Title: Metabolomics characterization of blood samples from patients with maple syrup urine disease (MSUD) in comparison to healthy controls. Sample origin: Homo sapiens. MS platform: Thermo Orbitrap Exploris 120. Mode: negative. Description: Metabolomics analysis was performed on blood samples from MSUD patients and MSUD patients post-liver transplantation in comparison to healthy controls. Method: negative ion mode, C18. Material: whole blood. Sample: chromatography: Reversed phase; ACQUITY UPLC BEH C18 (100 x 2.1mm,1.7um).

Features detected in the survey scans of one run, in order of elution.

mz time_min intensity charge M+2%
877.507 6.62 4.8e5 - -
747.565 6.63 2.2e6 1 12
850.489 6.63 6.9e5 - -
444.105 6.63 6.4e5 - -
852.489 6.63 5.5e5 1 -
197.816 6.63 3.5e5 - -
218.931 6.63 2.9e5 - -
737.536 6.64 3.6e6 1 40
374.221 6.64 3.4e6 1 31
134.896 6.64 7.5e5 - -
851.492 6.64 6.1e5 - -
446.102 6.64 5.6e5 - -
198.032 6.64 4.2e5 - -
402.163 6.64 4.1e5 - -
195.821 6.64 3.4e5 - -
153.904 6.64 2.9e5 - -
401.240 6.64 1.4e6 - -
765.559 6.64 5.5e5 - -
860.519 6.64 4.2e5 1 -
868.463 6.64 3.0e5 - -
819.550 6.65 2.0e6 - -
717.526 6.65 6.4e5 - -
158.967 6.65 4.6e5 - -
778.551 6.65 4.1e5 - -
195.800 6.66 4.2e5 - -
498.227 6.66 4.1e5 - -
716.523 6.67 1.4e6 - -
769.516 6.67 8.5e5 - -
261.137 6.67 4.0e5 - -
820.552 6.67 1.0e6 - -
834.503 6.67 4.6e5 - -
611.311 6.67 4.6e5 - -
130.050 6.67 4.3e5 - -
487.305 6.68 2.0e6 - -
182.988 6.68 5.9e5 - -
828.575 6.68 5.0e5 1 -
776.544 6.69 3.1e6 1 -
489.302 6.69 7.2e5 1 -
824.473 6.69 6.4e5 1 59
146.959 6.69 4.8e5 - -
192.066 6.69 3.3e5 - -
488.308 6.70 5.1e5 - -
99.019 6.70 3.7e5 - -
885.549 6.70 3.2e5 - -
690.507 6.70 2.8e5 - -
132.899 6.71 2.2e6 - -
514.324 6.71 1.6e6 1 -
202.108 6.71 7.0e5 - -
878.510 6.71 3.7e5 - -
845.565 6.71 3.7e5 - -
742.499 6.71 3.7e5 - -
402.243 6.71 3.5e5 - -
133.923 6.72 1.6e6 - -
190.054 6.72 4.4e5 - -
117.018 6.72 3.6e5 - -
159.013 6.73 9.9e5 - -
818.547 6.73 8.4e5 - -
740.499 6.73 7.6e5 1 -
750.528 6.73 5.2e5 - -
184.097 6.73 3.5e5 - -
165.978 6.73 3.4e5 - -
125.000 6.73 2.8e5 - -
221.082 6.74 2.7e6 1 -
128.959 6.74 1.5e6 - -
146.999 6.74 9.1e5 - -
90.987 6.74 3.8e5 - -
180.972 6.74 3.5e5 - -
865.501 6.74 3.5e5 1 -
165.019 6.76 6.5e5 - -
303.145 6.77 3.6e5 - -
257.212 6.77 3.3e5 - -
132.899 6.79 2.3e6 - -
159.011 6.79 1.2e6 - -
146.974 6.79 6.6e5 - -
129.018 6.81 3.7e5 - -
113.988 6.81 2.9e5 - -
83.974 6.81 2.8e5 - -
117.924 6.82 8.6e5 - -
115.915 6.82 4.6e5 - -
116.951 6.82 3.4e5 - -
226.963 6.82 3.1e5 - -
134.046 6.82 2.8e5 - -
466.307 6.83 4.5e5 - -
91.019 6.83 3.4e5 - -
465.303 6.84 8.0e5 - -
132.899 6.87 2.9e6 - -
117.935 6.87 1.6e6 - -
197.861 6.87 5.3e5 - -
126.030 6.87 6.0e5 - -
788.521 6.87 3.1e5 - -
131.034 6.87 3.0e5 - -
135.920 6.88 3.7e6 - -
132.867 6.88 3.0e6 - -
101.933 6.88 2.5e6 - -
146.958 6.88 7.2e5 - -
762.507 6.88 6.3e5 1 -
119.923 6.88 5.2e5 - -
142.928 6.88 4.5e5 - -
144.066 6.88 3.0e5 - -
269.212 6.88 3.0e5 - -
134.900 6.89 3.4e5 - -
280.826 6.89 3.0e5 - -
139.006 6.91 1.7e6 - -
159.013 6.91 1.3e6 - -
115.943 6.91 1.2e6 - -
158.982 6.91 6.2e5 - -
239.858 6.91 5.0e5 - -
297.153 6.91 3.3e5 - -
221.902 6.91 3.3e5 - -
82.957 6.91 3.0e5 - -
187.978 6.92 4.8e5 - -
327.233 6.92 3.1e5 - -
720.496 6.93 1.7e6 1 -
734.533 6.93 7.6e5 - -
158.967 6.93 7.5e5 - -
98.948 6.93 3.3e5 - -
805.475 6.93 3.0e5 - -
118.926 6.94 7.6e5 - -
247.890 6.94 3.1e5 - -
571.468 6.94 3.1e5 - -
117.928 6.95 2.7e6 1 -
136.862 6.95 1.2e6 - -
115.924 6.95 4.8e5 - -
134.046 6.95 3.0e5 - -
764.523 6.96 9.4e5 1 -
140.872 6.96 2.9e5 - -
738.506 6.97 4.5e5 - -
199.815 6.97 3.5e5 - -
132.950 6.97 3.0e5 - -
746.512 6.99 2.3e6 1 -
233.154 6.99 3.4e5 - -
213.889 6.99 3.1e5 - -
271.806 6.99 2.9e5 - -
131.915 6.99 8.7e5 - -
217.901 6.99 4.1e5 - -
546.633 6.99 3.3e5 - -
115.896 7.00 1.2e6 - -
134.927 7.00 3.8e5 - -
536.576 7.00 3.3e5 - -
180.972 7.00 3.0e5 - -
438.755 7.01 3.9e5 - -
117.918 7.02 2.6e6 - -
115.942 7.02 1.1e6 - -
103.039 7.02 3.0e5 - -
133.923 7.03 2.2e6 - -
545.624 7.03 3.2e5 - -
158.982 7.03 7.6e5 - -
439.763 7.03 3.2e5 - -
132.867 7.04 2.8e6 - -
688.491 7.04 4.9e5 1 -
714.507 7.05 1.3e6 1 -
102.931 7.05 6.3e5 - -
218.931 7.05 5.1e5 - -
806.546 7.05 5.0e5 - -
100.952 7.06 3.3e5 - -
91.019 7.06 3.0e5 - -
555.680 7.06 2.8e5 - -
179.840 7.07 3.3e6 - -
257.819 7.07 4.2e5 - -
101.923 7.07 4.1e5 - -
298.246 7.07 3.2e5 - -
199.815 7.07 3.1e5 - -
169.863 7.07 2.2e6 - -
748.528 7.07 1.8e6 1 22
258.901 7.07 1.2e6 - -
134.896 7.07 1.2e6 - -
169.833 7.07 7.2e5 - -
115.925 7.07 5.0e5 - -
740.523 7.07 5.0e5 - -
248.922 7.07 5.0e5 - -
106.040 7.07 4.2e5 - -
171.831 7.07 3.8e5 - -
82.978 7.07 3.8e5 - -
141.867 7.07 3.7e5 - -
83.974 7.07 3.2e5 - -
199.754 7.07 3.2e5 - -
221.902 7.07 3.0e5 - -
161.913 7.08 2.9e6 - -
134.900 7.08 4.3e5 - -
819.515 7.08 4.0e5 - -
231.931 7.08 3.5e5 - -
134.888 7.08 3.4e5 - -
132.899 7.09 3.3e6 - -
722.512 7.09 3.0e6 1 13
115.897 7.09 1.1e6 - -
158.983 7.09 6.5e5 - -
134.899 7.09 4.3e5 - -
255.822 7.09 3.3e5 - -
167.836 7.10 7.6e5 - -
126.921 7.10 6.8e5 - -
201.858 7.10 3.3e5 - -
497.722 7.10 3.2e5 - -
320.817 7.10 2.9e5 - -
171.860 7.11 1.4e6 - -
183.834 7.11 1.2e6 - -
780.468 7.11 4.1e5 - -
299.814 7.11 3.3e5 - -
181.837 7.11 3.0e6 - -
200.858 7.11 1.4e6 - -
118.923 7.11 8.4e5 - -
259.901 7.11 4.2e5 - -
180.841 7.11 3.9e5 - -
101.933 7.12 2.2e6 - -
349.857 7.12 3.4e5 - -
132.867 7.13 2.6e6 - -
481.748 7.13 3.7e5 - -
323.810 7.13 3.0e5 - -
396.092 7.13 3.0e5 - -
125.872 7.13 2.9e5 - -
264.880 7.14 5.8e5 - -
572.480 7.15 1.3e6 1 -
320.842 7.15 1.2e6 - -
599.499 7.15 7.4e5 1 -
150.889 7.15 4.4e5 - -
102.937 7.15 4.0e5 - -
243.953 7.15 2.4e6 - -
289.902 7.15 5.1e5 - -
305.848 7.15 4.5e5 - -
421.793 7.15 3.6e5 - -
297.817 7.16 1.2e6 - -
170.870 7.16 3.2e5 - -
99.019 7.16 3.0e5 - -
144.066 7.16 3.0e5 - -
277.874 7.17 4.9e5 - -
226.962 7.17 3.1e5 - -
544.635 7.17 2.9e5 - -
231.943 7.18 9.3e5 - -
396.771 7.18 9.0e5 - -
158.967 7.18 6.2e5 - -
340.809 7.18 5.5e5 - -
530.658 7.18 5.3e5 - -
780.530 7.18 3.4e5 - -
745.500 7.18 3.0e5 - -
145.923 7.19 9.2e5 - -
179.892 7.19 7.7e5 - -
321.814 7.19 7.4e5 - -
324.836 7.19 4.6e5 - -
423.790 7.19 4.5e5 - -
228.902 7.19 4.4e5 - -
147.969 7.19 4.2e5 - -
164.071 7.19 3.5e5 - -
570.646 7.19 3.3e5 - -
572.643 7.19 2.9e5 - -
471.692 7.19 2.9e5 - -
238.932 7.19 2.9e5 - -
179.902 7.19 2.2e6 - -
148.969 7.19 1.9e6 - -
322.839 7.19 1.4e6 - -
561.598 7.19 5.1e5 - -
187.934 7.19 4.8e5 - -
382.794 7.19 4.1e5 - -
672.496 7.19 3.9e5 - -
120.943 7.19 3.3e5 - -
539.706 7.19 3.2e5 - -
301.911 7.19 3.1e5 - -
330.753 7.19 3.0e5 - -
130.991 7.20 2.6e6 - -
394.774 7.20 7.7e5 - -
119.971 7.20 7.0e5 - -
363.834 7.20 5.7e5 - -
378.800 7.20 4.4e5 - -
244.953 7.20 4.2e5 - -
489.663 7.20 3.5e5 - -
244.877 7.20 3.0e5 - -
272.795 7.21 6.5e5 - -
278.829 7.21 6.5e5 - -
158.983 7.21 5.5e5 - -
347.860 7.21 4.7e5 - -
514.685 7.21 4.4e5 - -
181.899 7.21 4.1e5 - -
431.704 7.21 4.0e5 - -
247.890 7.21 4.0e5 - -
588.617 7.21 3.6e5 - -
405.819 7.21 3.4e5 - -
268.801 7.22 2.7e6 - -
293.823 7.22 2.1e6 - -
338.812 7.22 1.3e6 - -
367.755 7.22 8.7e5 - -
429.707 7.22 8.4e5 - -
454.729 7.22 7.0e5 - -
220.871 7.22 5.9e5 - -
340.736 7.22 5.1e5 - -
303.851 7.22 5.1e5 - -
452.732 7.22 4.9e5 - -
315.788 7.22 4.9e5 - -
472.700 7.22 4.8e5 - -
411.736 7.22 4.7e5 - -
441.687 7.22 4.2e5 - -
413.733 7.22 4.0e5 - -
594.535 7.22 3.0e5 - -
646.576 7.22 2.9e5 - -
204.924 7.23 1.9e6 - -
266.804 7.23 1.7e6 - -
237.861 7.23 1.6e6 - -
336.816 7.23 1.6e6 - -
235.864 7.23 1.5e6 - -
147.962 7.23 1.1e6 - -
262.883 7.23 8.8e5 - -
206.921 7.23 6.4e5 - -
328.756 7.23 6.4e5 - -
380.797 7.23 5.8e5 - -
485.669 7.23 5.8e5 - -
545.624 7.23 4.3e5 - -
447.679 7.23 4.0e5 - -
462.644 7.23 3.9e5 - -
386.715 7.23 3.8e5 - -
586.620 7.23 3.8e5 - -
439.764 7.23 3.7e5 - -
608.512 7.23 3.6e5 - -
543.627 7.23 3.5e5 - -
304.832 7.23 3.5e5 - -
82.957 7.23 3.4e5 - -
510.690 7.23 3.0e5 - -
288.858 7.23 2.9e5 - -
407.816 7.23 2.9e5 - -
313.791 7.23 1.9e6 - -
216.934 7.23 1.3e6 - -
369.752 7.23 1.2e6 - -
154.880 7.23 1.2e6 - -
427.710 7.23 9.0e5 - -
353.778 7.23 8.8e5 - -
145.949 7.23 8.1e5 - -
503.640 7.23 7.7e5 - -
80.960 7.23 7.4e5 - -
460.647 7.23 7.3e5 - -
528.661 7.23 6.5e5 - -
355.775 7.23 5.9e5 - -
398.768 7.23 5.7e5 - -
351.781 7.23 5.3e5 - -
458.650 7.23 5.0e5 - -
519.613 7.23 4.9e5 - -
365.831 7.23 4.6e5 - -
425.713 7.23 4.1e5 - -
261.867 7.23 3.6e5 - -
621.554 7.23 3.4e5 - -
635.530 7.23 3.4e5 - -
463.652 7.23 3.2e5 - -
152.883 7.24 2.8e6 - -
270.798 7.24 2.2e6 - -
210.842 7.24 1.5e6 - -
120.927 7.24 1.2e6 - -
342.733 7.24 1.1e6 - -
138.874 7.24 8.7e5 - -
162.912 7.24 7.2e5 - -
470.703 7.24 7.1e5 - -
288.769 7.24 7.0e5 - -
402.689 7.24 6.7e5 - -
245.893 7.24 6.6e5 - -
276.832 7.24 6.5e5 - -
218.874 7.24 6.4e5 - -
512.687 7.24 5.5e5 - -
577.572 7.24 5.4e5 - -
319.825 7.24 5.1e5 - -
534.579 7.24 4.9e5 - -
456.726 7.24 4.7e5 - -
579.569 7.24 4.0e5 - -
575.575 7.24 3.6e5 - -
516.608 7.24 3.2e5 - -
263.864 7.24 3.0e5 - -
150.886 7.25 3.0e6 - -
177.905 7.25 3.0e6 - -
311.794 7.25 2.9e6 - -
295.820 7.25 2.5e6 - -
224.819 7.25 1.2e6 - -
344.730 7.25 9.1e5 - -
228.813 7.25 8.2e5 - -
326.759 7.25 7.8e5 - -
487.666 7.25 7.0e5 - -
294.803 7.25 6.8e5 - -
501.643 7.25 6.0e5 - -
478.618 7.25 5.8e5 - -
517.616 7.25 5.4e5 - -
280.854 7.25 5.1e5 - -
280.826 7.25 4.1e5 - -
518.605 7.25 3.9e5 - -
164.937 7.25 3.8e5 - -
619.556 7.25 3.6e5 - -
398.694 7.25 3.1e5 - -
469.694 7.25 2.9e5 - -
610.508 7.25 2.8e5 - -
284.775 7.26 3.0e6 - -
309.797 7.26 2.2e6 - -
371.749 7.26 1.1e6 - -
146.972 7.26 7.6e5 - -
400.692 7.26 7.4e5 - -
212.839 7.26 7.3e5 - -
160.915 7.26 6.6e5 - -
259.927 7.26 6.4e5 - -
412.745 7.26 6.3e5 - -
158.978 7.26 6.2e5 - -
170.943 7.26 5.9e5 - -
234.848 7.26 5.4e5 - -
492.595 7.26 4.8e5 - -
592.537 7.26 4.5e5 - -
420.660 7.26 4.4e5 - -
214.879 7.26 4.2e5 - -
173.925 7.26 4.2e5 - -
373.746 7.26 4.2e5 - -
233.154 7.26 4.1e5 - -
505.637 7.26 4.1e5 - -
